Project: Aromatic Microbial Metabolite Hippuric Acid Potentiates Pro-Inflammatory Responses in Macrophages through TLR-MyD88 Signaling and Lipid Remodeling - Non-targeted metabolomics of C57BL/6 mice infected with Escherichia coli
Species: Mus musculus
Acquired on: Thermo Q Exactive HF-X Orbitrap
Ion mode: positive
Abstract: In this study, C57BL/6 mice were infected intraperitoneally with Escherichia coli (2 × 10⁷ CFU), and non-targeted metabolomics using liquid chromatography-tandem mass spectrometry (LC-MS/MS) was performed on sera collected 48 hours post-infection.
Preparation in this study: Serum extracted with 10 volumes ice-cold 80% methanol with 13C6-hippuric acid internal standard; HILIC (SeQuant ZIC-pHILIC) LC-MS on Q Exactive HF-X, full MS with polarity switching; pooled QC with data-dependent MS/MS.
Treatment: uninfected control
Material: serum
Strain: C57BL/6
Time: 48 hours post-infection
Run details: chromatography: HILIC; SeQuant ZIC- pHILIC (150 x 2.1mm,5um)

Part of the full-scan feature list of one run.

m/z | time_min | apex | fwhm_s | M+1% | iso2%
478.7951 | 16.33 | 6.0e5 | 9 | - | -
266.8662 | 16.35 | 3.3e6 | 9 | - | -
306.8587 | 16.35 | 2.2e6 | 9 | - | -
280.8734 | 16.35 | 1.2e6 | 9 | - | -
80.9540 | 16.35 | 1.2e6 | 12 | - | -
328.8666 | 16.35 | 5.8e5 | 9 | - | -
268.8643 | 16.35 | 4.2e5 | 10 | - | -
342.8480 | 16.35 | 3.6e5 | 9 | - | -
308.8568 | 16.35 | 3.4e5 | 9 | - | -
244.8843 | 16.35 | 3.3e5 | 10 | - | -
200.8944 | 16.37 | 3.7e6 | 10 | - | -
122.9458 | 16.37 | 1.9e6 | 14 | - | -
258.8916 | 16.37 | 1.6e6 | 11 | - | -
306.8846 | 16.37 | 5.1e5 | 9 | - | -
322.8327 | 16.38 | 8.4e5 | 11 | - | -
144.9303 | 16.38 | 7.0e5 | 10 | - | -
202.8925 | 16.38 | 5.2e5 | 10 | - | -
428.7972 | 16.38 | 4.1e5 | 9 | - | -
236.9096 | 16.40 | 2.6e6 | 27 | - | -
61.0400 | 16.40 | 1.2e6 | 17 | - | -
388.8044 | 16.40 | 5.3e5 | 9 | - | -
64.0161 | 16.44 | 4.5e6 | 9 | - | -
88.0760 | 16.44 | 4.5e6 | 51 | - | -
79.9900 | 16.44 | 4.3e6 | 18 | - | -
214.9276 | 16.44 | 4.2e6 | 7 | - | -
194.0851 | 16.44 | 4.1e6 | 12 | - | -
122.0815 | 16.44 | 3.8e6 | 16 | - | -
96.9281 | 16.44 | 2.2e6 | 12 | - | -
59.0607 | 16.44 | 2.1e6 | 8 | - | -
138.9198 | 16.44 | 1.3e6 | 10 | - | -
282.8401 | 16.44 | 1.3e6 | 14 | - | -
216.8684 | 16.44 | 1.1e6 | 12 | - | -
404.7785 | 16.44 | 3.8e5 | 9 | - | -
178.8739 | 16.46 | 1.3e6 | 11 | - | -
176.8759 | 16.48 | 6.1e6 | 11 | - | -
232.0410 | 16.48 | 6.2e5 | 19 | - | -
338.8067 | 16.48 | 5.1e5 | 14 | - | -
277.0954 | 16.48 | 5.0e5 | 28 | - | -
198.9234 | 16.48 | 5.0e5 | 12 | - | -
81.9881 | 16.48 | 3.9e5 | 18 | - | -
252.8835 | 16.50 | 1.7e6 | 15 | - | -
243.9812 | 16.50 | 8.4e5 | 16 | - | -
298.8141 | 16.50 | 8.0e5 | 11 | - | -
216.9258 | 16.50 | 3.2e5 | 18 | - | -
214.9276 | 16.52 | 4.6e6 | 13 | - | -
290.8394 | 16.54 | 5.7e5 | 14 | - | -
312.8213 | 16.55 | 5.5e5 | 15 | - | -
104.0709 | 16.59 | 5.2e6 | 20 | - | -
334.8033 | 16.59 | 3.2e5 | 17 | - | -
194.0851 | 16.61 | 5.2e6 | 11 | - | -
122.0815 | 16.61 | 4.6e6 | 10 | - | -
274.8654 | 16.61 | 1.2e6 | 20 | - | -
172.1336 | 16.63 | 2.0e6 | 6 | - | -
296.8474 | 16.63 | 6.8e5 | 23 | - | -
450.8297 | 16.65 | 3.7e5 | 10 | - | -
318.8293 | 16.65 | 3.4e5 | 23 | - | -
212.1004 | 16.65 | 3.4e5 | 32 | - | -
212.0898 | 16.67 | 3.5e5 | 16 | - | -
472.8118 | 16.67 | 3.2e5 | 13 | - | -
194.0851 | 16.69 | 5.9e6 | 5 | - | -
88.0760 | 16.69 | 4.6e6 | 5 | - | -
217.1076 | 16.69 | 2.2e6 | 44 | - | -
412.8736 | 16.69 | 6.4e5 | 18 | - | -
122.0815 | 16.71 | 5.2e6 | 6 | - | -
280.8735 | 16.71 | 6.8e5 | 14 | - | -
434.8557 | 16.73 | 6.3e5 | 15 | - | -
456.8377 | 16.73 | 5.5e5 | 13 | - | -
149.0238 | 16.76 | 6.9e6 | 41 | - | -
128.9538 | 16.76 | 1.6e6 | 30 | - | -
264.8995 | 16.78 | 7.6e5 | 24 | - | -
462.8456 | 16.78 | 3.4e5 | 29 | - | -
122.0816 | 16.80 | 6.5e6 | 5 | - | -
194.0850 | 16.80 | 6.4e6 | 11 | - | -
118.0866 | 16.80 | 5.7e6 | 34 | 5 | -
242.9176 | 16.80 | 1.8e6 | 32 | - | -
220.9356 | 16.82 | 3.3e6 | 60 | - | -
173.0813 | 16.82 | 6.3e5 | 8 | - | -
64.0161 | 16.84 | 1.3e6 | 30 | - | -
418.8816 | 16.88 | 1.1e6 | 48 | - | -
440.8637 | 16.90 | 6.9e5 | 32 | - | -
594.8460 | 16.92 | 5.2e5 | 51 | - | -
171.1132 | 16.94 | 4.4e6 | 5 | - | -
616.8280 | 16.94 | 3.3e5 | 28 | - | -
217.1075 | 16.95 | 2.1e6 | 5 | - | -
212.0896 | 16.97 | 4.9e5 | 21 | - | -
396.8998 | 17.01 | 1.9e6 | 75 | - | -
59.0607 | 17.03 | 2.0e6 | 16 | - | -
61.0400 | 17.03 | 1.9e6 | 46 | - | -
194.1180 | 17.05 | 8.7e5 | 53 | - | -
158.9611 | 17.05 | 5.7e5 | 33 | - | -
152.1285 | 17.11 | 1.6e6 | 42 | - | -
149.0238 | 17.12 | 6.9e6 | 11 | - | -
88.0760 | 17.14 | 4.9e6 | 9 | - | -
173.0813 | 17.16 | 7.4e5 | 17 | - | -
135.1019 | 17.18 | 4.1e6 | 41 | - | -
217.1076 | 17.18 | 2.5e6 | 38 | - | -
572.8640 | 17.18 | 7.5e5 | 84 | - | -
239.1395 | 17.20 | 4.1e6 | 68 | - | -
172.1336 | 17.20 | 2.1e6 | 5 | - | -
86.0603 | 17.20 | 6.5e5 | 74 | - | -
114.0917 | 17.22 | 5.3e6 | 60 | - | -
171.1133 | 17.22 | 4.5e6 | 18 | - | -
224.1287 | 17.22 | 2.3e6 | 133 | - | -
194.1181 | 17.22 | 1.0e6 | 32 | - | -
158.9611 | 17.22 | 7.0e5 | 32 | - | -
152.1285 | 17.28 | 1.5e6 | 8 | - | -
374.9178 | 17.35 | 2.7e6 | 133 | - | -
172.1337 | 17.41 | 2.0e6 | 5 | - | -
212.0904 | 17.41 | 6.6e5 | 28 | - | -
396.8879 | 17.41 | 3.2e5 | 127 | - | -
122.0816 | 17.43 | 6.0e6 | 9 | 5 | -
61.0400 | 17.45 | 1.7e6 | 7 | - | -
118.0866 | 17.47 | 5.6e6 | 15 | - | -
239.9676 | 17.47 | 3.6e5 | 137 | - | -
171.1133 | 17.54 | 4.8e6 | 19 | - | -
149.0237 | 17.58 | 6.5e6 | 15 | - | -
152.1285 | 17.60 | 1.4e6 | 10 | 9 | -
135.1019 | 17.62 | 4.0e6 | 9 | - | -
172.1336 | 17.64 | 2.1e6 | 13 | - | -
135.1019 | 17.66 | 3.9e6 | 3 | - | -
61.0400 | 17.69 | 1.7e6 | 18 | - | -
214.0914 | 17.71 | 3.3e6 | 31 | - | -
212.0899 | 17.73 | 5.9e5 | 30 | - | -
188.1763 | 17.75 | 1.0e6 | 85 | - | -
195.1233 | 17.75 | 5.5e5 | 34 | 13 | -
171.1133 | 17.77 | 4.9e6 | 45 | - | -
217.1076 | 17.77 | 2.4e6 | 28 | - | -
173.0814 | 17.77 | 7.5e5 | 48 | - | -
59.0608 | 17.79 | 1.8e6 | 5 | - | -
158.9611 | 17.79 | 7.5e5 | 39 | - | -
172.1337 | 17.83 | 2.0e6 | 18 | - | -
152.1286 | 17.83 | 1.4e6 | 16 | - | -
217.9983 | 17.85 | 1.5e6 | 143 | - | -
212.0909 | 17.85 | 5.8e5 | 8 | - | -
122.0815 | 17.86 | 6.7e6 | 19 | - | -
118.0866 | 17.86 | 5.6e6 | 15 | - | -
114.0917 | 17.88 | 5.2e6 | 39 | - | -
135.1020 | 17.88 | 4.0e6 | 22 | - | -
176.9747 | 17.92 | 5.3e5 | 11 | - | -
212.0898 | 17.94 | 6.2e5 | 34 | - | -
177.9750 | 17.94 | 4.5e5 | 140 | - | -
149.0237 | 17.98 | 6.7e6 | 6 | - | -
118.0866 | 18.00 | 5.5e6 | 7 | - | -
88.0760 | 18.00 | 5.1e6 | 35 | - | -
59.0607 | 18.02 | 1.9e6 | 19 | - | -
152.1285 | 18.02 | 1.4e6 | 11 | - | -
398.8759 | 18.04 | 3.5e5 | 118 | - | -
122.0815 | 18.05 | 5.9e6 | 9 | - | -
172.1337 | 18.05 | 1.9e6 | 8 | - | -
550.8821 | 18.05 | 8.2e5 | 126 | - | -
212.0909 | 18.05 | 6.9e5 | 11 | - | -
135.1020 | 18.07 | 4.0e6 | 13 | - | -
149.0238 | 18.09 | 6.4e6 | 8 | - | -
118.0866 | 18.11 | 5.3e6 | 9 | - | -
280.9942 | 18.11 | 8.7e5 | 142 | - | -
214.0914 | 18.15 | 3.5e6 | 34 | - | -
212.1025 | 18.19 | 5.3e5 | 5 | - | -
196.0808 | 18.19 | 3.5e5 | 168 | - | -
122.0815 | 18.21 | 5.7e6 | 7 | - | -
149.0238 | 18.22 | 6.7e6 | 6 | - | -
217.1076 | 18.22 | 2.4e6 | 5 | - | -
172.1337 | 18.22 | 1.9e6 | 8 | - | -
195.1233 | 18.22 | 4.7e5 | 11 | - | -
122.0815 | 18.30 | 5.7e6 | 6 | - | -
88.0760 | 18.30 | 4.4e6 | 23 | - | -
59.0607 | 18.30 | 1.7e6 | 11 | - | -
178.9759 | 18.30 | 5.2e5 | 148 | - | -
176.9763 | 18.32 | 3.2e5 | 49 | - | -
239.1395 | 18.34 | 4.2e6 | 7 | - | -
217.1075 | 18.34 | 2.3e6 | 7 | - | -
172.1336 | 18.36 | 1.8e6 | 17 | - | -
152.1285 | 18.36 | 1.5e6 | 30 | - | -
195.1232 | 18.38 | 4.2e5 | 9 | - | -
59.0607 | 18.40 | 1.8e6 | 24 | - | -
394.8921 | 18.43 | 4.0e5 | 80 | - | -
212.0908 | 18.45 | 5.4e5 | 10 | - | -
239.1395 | 18.47 | 4.5e6 | 15 | - | -
114.0917 | 18.49 | 5.2e6 | 24 | - | -
214.0913 | 18.49 | 3.5e6 | 14 | - | -
173.0814 | 18.51 | 7.4e5 | 43 | - | -
195.1233 | 18.51 | 5.4e5 | 15 | - | -
157.9889 | 18.53 | 3.4e5 | 147 | - | -
254.9490 | 18.55 | 3.2e5 | 130 | - | -
528.9002 | 18.60 | 1.1e6 | 89 | 5 | -
259.9669 | 18.60 | 7.1e5 | 129 | - | -
257.9782 | 18.60 | 3.7e5 | 132 | - | -
212.0898 | 18.62 | 6.1e5 | 30 | - | -
172.1337 | 18.64 | 1.7e6 | 9 | - | -
158.9611 | 18.68 | 8.0e5 | 41 | - | -
143.0400 | 18.68 | 5.6e5 | 120 | - | -
552.8456 | 18.68 | 3.7e5 | 90 | - | -
118.0866 | 18.70 | 5.6e6 | 15 | - | -
88.0760 | 18.70 | 4.4e6 | 9 | - | -
176.9753 | 18.70 | 4.1e5 | 19 | - | -
164.0673 | 18.70 | 4.0e5 | 135 | - | -
176.9671 | 18.74 | 3.3e5 | 23 | - | -
552.8582 | 18.76 | 4.4e5 | 63 | - | -
149.0238 | 18.77 | 6.7e6 | 17 | - | -
212.0898 | 18.77 | 6.3e5 | 25 | - | -
213.0954 | 18.77 | 4.6e5 | 140 | - | -
